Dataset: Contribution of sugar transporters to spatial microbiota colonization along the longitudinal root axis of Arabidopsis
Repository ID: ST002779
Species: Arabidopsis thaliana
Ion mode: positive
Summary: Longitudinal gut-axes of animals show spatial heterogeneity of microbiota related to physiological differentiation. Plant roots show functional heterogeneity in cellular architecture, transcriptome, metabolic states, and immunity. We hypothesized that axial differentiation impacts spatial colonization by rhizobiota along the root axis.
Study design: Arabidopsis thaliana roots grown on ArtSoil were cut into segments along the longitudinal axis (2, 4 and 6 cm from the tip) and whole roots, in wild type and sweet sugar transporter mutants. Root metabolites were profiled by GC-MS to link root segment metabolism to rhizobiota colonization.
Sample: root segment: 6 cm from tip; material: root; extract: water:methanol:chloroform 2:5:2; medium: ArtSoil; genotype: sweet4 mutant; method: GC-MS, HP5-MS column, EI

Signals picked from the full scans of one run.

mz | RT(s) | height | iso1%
221.1 | 885 | 4.0e4 | 24
234.1 | 885 | 3.4e4 | 27
374.2 | 885 | 3.0e4 | 31
246.1 | 885 | 2.5e4 | -
376.2 | 885 | 2.5e4 | 35
210.1 | 885 | 2.0e4 | 20
102.1 | 885 | 1.8e4 | -
466.3 | 885 | 1.8e4 | 40
215.1 | 885 | 1.5e4 | -
464.2 | 885 | 1.4e4 | 46
115.0 | 885 | 1.4e4 | -
344.1 | 885 | 1.4e4 | -
174.1 | 888 | 2.2e4 | -
317.2 | 888 | 1.7e4 | 33
156.1 | 888 | 1.4e4 | -
154.1 | 889 | 2.0e4 | -
205.1 | 894 | 3.1e5 | 21
73.1 | 894 | 2.8e5 | 9
160.1 | 894 | 1.4e5 | 19
103.1 | 894 | 9.7e4 | 10
157.0 | 894 | 5.5e4 | 16
129.0 | 894 | 4.9e4 | -
117.0 | 894 | 4.1e4 | 12
204.1 | 894 | 3.7e4 | -
189.0 | 894 | 3.3e4 | -
233.1 | 894 | 2.1e4 | -
89.0 | 894 | 1.9e4 | 13
291.1 | 894 | 1.6e4 | 33
305.1 | 894 | 1.4e4 | -
319.2 | 895 | 4.5e5 | 29
217.1 | 895 | 1.3e5 | -
133.0 | 895 | 4.3e4 | 17
229.1 | 895 | 4.1e4 | -
149.0 | 895 | 2.9e4 | -
307.1 | 895 | 2.0e4 | 29
277.1 | 895 | 1.7e4 | -
191.1 | 895 | 1.7e4 | 19
218.1 | 897 | 9.4e4 | 19
319.1 | 901 | 2.4e5 | 31
205.1 | 901 | 1.5e5 | 21
